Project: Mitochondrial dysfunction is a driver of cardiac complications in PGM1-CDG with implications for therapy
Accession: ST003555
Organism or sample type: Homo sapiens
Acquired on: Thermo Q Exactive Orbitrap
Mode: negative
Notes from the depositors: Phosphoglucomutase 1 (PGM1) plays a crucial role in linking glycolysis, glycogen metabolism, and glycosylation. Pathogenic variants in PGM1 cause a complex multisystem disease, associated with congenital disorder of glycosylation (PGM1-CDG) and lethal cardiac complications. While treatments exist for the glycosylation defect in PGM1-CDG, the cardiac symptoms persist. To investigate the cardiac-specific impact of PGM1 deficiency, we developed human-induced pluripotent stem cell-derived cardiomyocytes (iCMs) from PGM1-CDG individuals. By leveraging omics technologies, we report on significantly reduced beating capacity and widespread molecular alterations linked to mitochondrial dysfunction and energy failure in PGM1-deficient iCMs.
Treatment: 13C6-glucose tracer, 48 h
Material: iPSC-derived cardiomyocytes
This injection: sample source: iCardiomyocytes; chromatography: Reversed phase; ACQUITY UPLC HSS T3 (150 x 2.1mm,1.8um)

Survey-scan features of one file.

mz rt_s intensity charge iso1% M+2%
526.387 1556 6.0e5 - - -
250.218 1556 4.8e5 - - -
102.056 1556 3.0e6 - - -
308.186 1556 1.3e6 1 20 -
252.160 1556 1.3e6 - - -
325.202 1556 1.2e6 1 25 -
241.057 1556 7.8e5 - - -
223.028 1557 2.1e6 - - -
240.059 1557 1.1e6 - - -
239.060 1558 7.6e6 1 7 -
357.239 1558 1.5e6 1 20 -
186.150 1558 9.1e5 - - -
327.265 1558 7.2e5 - - -
310.202 1559 1.1e7 1 17 -
329.244 1559 3.2e6 1 18 -
315.228 1559 6.1e5 - - -
228.160 1559 7.0e6 1 14 -
316.212 1559 1.7e6 - - -
415.318 1559 7.0e5 - - -
293.223 1559 6.4e5 - - -
192.139 1560 3.9e6 1 12 -
240.197 1560 7.7e5 - - -
267.208 1561 7.6e5 - - -
282.227 1562 7.5e5 - - -
335.233 1563 1.1e6 - - -
561.403 1563 7.5e5 1 32 -
401.338 1563 1.0e6 1 25 -
334.249 1564 6.8e6 1 21 -
208.134 1564 6.1e6 1 13 -
281.223 1564 4.4e6 - - -
73.030 1564 3.3e6 - - -
292.192 1564 3.2e6 1 18 -
116.929 1564 8.9e6 - - -
169.048 1564 1.1e6 - - -
181.124 1564 1.0e6 - - -
366.301 1564 5.5e5 - - -
299.186 1565 1.3e6 - - -
142.020 1565 1.1e6 - - -
243.160 1565 9.2e5 - - -
185.043 1565 4.8e5 - - -
224.160 1565 4.6e5 - - -
283.104 1567 2.9e6 - - -
214.181 1567 1.7e6 1 15 -
372.202 1567 6.4e5 - - -
281.187 1567 5.7e5 - - -
421.271 1567 4.5e5 - - -
354.228 1567 6.7e6 1 19 -
322.202 1567 9.8e5 1 20 -
187.134 1570 8.5e5 - - -
345.275 1571 1.6e6 - - -
328.212 1571 4.8e6 1 18 -
241.156 1571 6.8e5 - - -
224.075 1571 6.4e5 - - -
221.166 1571 5.0e5 - - -
368.317 1572 8.9e5 1 26 -
393.348 1572 7.7e5 - - -
352.212 1572 4.7e5 - - -
365.244 1573 2.7e6 1 20 -
395.255 1573 1.0e6 - - -
285.254 1574 4.9e5 - - -
100.077 1575 8.3e5 - - -
303.228 1575 5.8e5 - - -
382.223 1575 4.7e5 - - -
266.212 1575 5.5e6 1 16 -
493.365 1575 5.4e5 - - -
302.189 1575 4.9e5 - - -
326.233 1576 1.3e7 1 20 -
296.132 1576 1.2e6 - - -
318.228 1576 8.7e5 - - -
582.486 1576 5.6e5 - - -
509.397 1576 5.3e5 - - -
142.124 1577 5.5e6 1 7 -
140.108 1577 2.7e6 - - -
224.129 1577 1.7e6 - - -
194.155 1577 1.1e6 - - -
324.178 1577 9.2e5 - - -
256.192 1577 2.2e6 1 16 -
75.009 1577 1.9e6 - - -
416.022 1578 2.8e6 1 12 -
525.392 1578 4.6e5 - - -
383.255 1578 5.2e6 1 21 -
323.233 1578 3.1e6 1 19 -
279.207 1578 1.8e6 - - -
250.145 1578 1.5e6 - - -
223.145 1578 8.2e5 - - -
351.228 1578 5.8e5 - - -
315.192 1579 9.6e5 - - -
220.147 1579 1.3e6 - - -
375.178 1579 8.5e5 - - -
236.105 1580 3.3e6 1 14 -
221.155 1580 2.5e6 1 15 -
250.181 1580 1.3e6 1 17 -
520.329 1580 6.7e5 - - -
254.176 1581 4.2e6 - - -
326.197 1582 1.7e6 - - -
372.239 1582 1.7e6 - - -
239.165 1583 8.0e5 - - -
355.223 1583 8.8e5 - - -
311.234 1583 7.5e5 - - -
309.254 1584 5.1e5 - - -
